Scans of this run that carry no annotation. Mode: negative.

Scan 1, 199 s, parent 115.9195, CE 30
89.0131  75 / 99.9243  10 / 115.9194  100

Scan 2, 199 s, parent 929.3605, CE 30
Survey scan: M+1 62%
78.9577  52 / 149.0000  2 / 329.1922  2 / 409.1573  5 / 479.2018  2 / 509.2094  1 / 541.1593  1 / 571.1667  19 / 901.3662  23 / 929.3614  100

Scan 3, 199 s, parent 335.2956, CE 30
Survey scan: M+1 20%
265.0479  2 / 304.2348  1 / 335.2958  100

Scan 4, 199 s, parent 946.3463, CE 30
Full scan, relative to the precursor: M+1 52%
78.9578  100 / 110.9317  8 / 116.9827  10 / 140.8617  8 / 189.9006  8 / 191.2275  9 / 330.1948  9 / 409.7682  9 / 421.1577  58 / 422.1613  58 / 491.1951  17 / 492.2058  11 / 683.3424  12 / 884.3451  14 / 902.3630  11

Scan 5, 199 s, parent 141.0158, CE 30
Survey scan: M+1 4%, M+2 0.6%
79.8763  38 / 86.9107  44 / 141.0195  100

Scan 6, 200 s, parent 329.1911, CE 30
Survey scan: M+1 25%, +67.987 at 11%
283.2640  1 / 313.1607  4 / 314.1683  8 / 329.1913  100

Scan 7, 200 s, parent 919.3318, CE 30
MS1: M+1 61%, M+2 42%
81.9454  2 / 88.0101  2 / 182.1625  2 / 202.9112  2 / 242.2008  2 / 257.8997  2 / 324.2848  2 / 330.7324  2 / 919.3310  100

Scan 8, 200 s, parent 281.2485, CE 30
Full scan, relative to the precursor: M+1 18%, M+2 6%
213.7577  3 / 281.2486  100

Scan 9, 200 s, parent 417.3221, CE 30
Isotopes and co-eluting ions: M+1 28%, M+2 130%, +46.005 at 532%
215.6139  100 / 324.5994  19 / 335.2968  84

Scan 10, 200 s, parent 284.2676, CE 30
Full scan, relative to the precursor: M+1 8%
71.0650  1 / 71.0700  1 / 284.2678  100

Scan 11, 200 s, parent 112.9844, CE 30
70.9141  76 / 71.5570  97 / 77.4020  88 / 78.8099  100 / 103.0213  80 / 104.8437  80

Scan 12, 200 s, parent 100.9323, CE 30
77.0835  2 / 100.9324  100

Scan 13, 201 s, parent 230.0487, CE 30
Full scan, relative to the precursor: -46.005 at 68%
75.8933  73 / 79.0263  72 / 145.8770  90 / 184.0430  100

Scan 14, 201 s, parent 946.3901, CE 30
78.9577  12 / 213.8942  8 / 266.3148  1 / 330.1953  1 / 421.1582  9 / 422.1603  8 / 492.2027  3 / 577.0756  1 / 808.4228  1 / 902.3690  4 / 946.3859  100

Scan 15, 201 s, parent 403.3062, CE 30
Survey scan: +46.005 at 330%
108.9062  3 / 125.1387  3 / 149.0082  4 / 313.2557  7 / 331.2669  7 / 335.2937  3 / 387.2756  4 / 403.3078  100

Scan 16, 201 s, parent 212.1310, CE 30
92.0493  29 / 136.0427  21 / 141.0005  33 / 146.0965  46 / 148.1122  100 / 156.0115  21

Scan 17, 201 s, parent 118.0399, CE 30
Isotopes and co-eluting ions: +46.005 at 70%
91.0291  64 / 118.0400  100

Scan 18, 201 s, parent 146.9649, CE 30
90.0300  100 / 103.8625  92 / 117.0851  96

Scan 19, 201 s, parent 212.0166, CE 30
92.0493  27 / 136.0428  19 / 141.0005  28 / 146.0965  44 / 148.1122  100 / 156.0118  20

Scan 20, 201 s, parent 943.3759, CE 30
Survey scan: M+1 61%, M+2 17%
78.9577  13 / 150.8326  1 / 235.8363  1 / 304.2380  1 / 329.1915  6 / 551.2244  2 / 571.1677  3 / 708.4194  1 / 901.3611  2 / 943.3760  100

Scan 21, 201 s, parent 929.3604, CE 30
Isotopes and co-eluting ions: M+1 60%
78.9577  43 / 284.3301  1 / 329.1923  1 / 409.1575  4 / 479.2027  1 / 571.1667  16 / 901.3660  18 / 929.3616  100

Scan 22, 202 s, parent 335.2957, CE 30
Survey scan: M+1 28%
119.0425  2 / 163.0273  2 / 217.1780  2 / 265.0483  13 / 280.9652  2 / 300.6823  3 / 320.9013  2 / 335.2959  100

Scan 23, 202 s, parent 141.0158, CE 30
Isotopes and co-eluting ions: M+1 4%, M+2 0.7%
91.7554  70 / 106.2102  79 / 141.0195  100

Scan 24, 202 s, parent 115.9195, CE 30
89.0133  58 / 99.9242  9 / 115.9193  100

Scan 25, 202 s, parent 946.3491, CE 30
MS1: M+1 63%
71.8955  63 / 90.8958  66 / 421.1546  100 / 548.3501  79

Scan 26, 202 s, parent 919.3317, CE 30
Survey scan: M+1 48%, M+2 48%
214.7904  8 / 214.8073  48 / 779.6467  8 / 919.3333  100

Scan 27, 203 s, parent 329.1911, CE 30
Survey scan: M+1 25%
136.1602  1 / 141.0161  5 / 141.0511  1 / 178.9422  1 / 204.9690  2 / 217.9566  3 / 220.1115  1 / 246.8972  1 / 246.9812  4 / 268.9576  1 / 283.2641  1 / 313.1595  1 / 314.1672  7 / 329.1914  100

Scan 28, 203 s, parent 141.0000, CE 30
141.0194  100 / 141.0450  60

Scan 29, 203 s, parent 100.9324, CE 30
99.9246  72 / 100.9323  100 / 100.9661  1

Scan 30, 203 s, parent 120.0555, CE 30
84.8746  6 / 92.0239  5 / 120.0555  100

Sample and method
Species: Homo sapiens
MS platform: Thermo Q Exactive HF hybrid Orbitrap
Treatment: fatty acid supplementation
Method: reversed phase C18, negative mode
Time: 12 days
Mass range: lowmz
Genotype: wild type
Material: iPSC-derived cardiomyocytes
Project: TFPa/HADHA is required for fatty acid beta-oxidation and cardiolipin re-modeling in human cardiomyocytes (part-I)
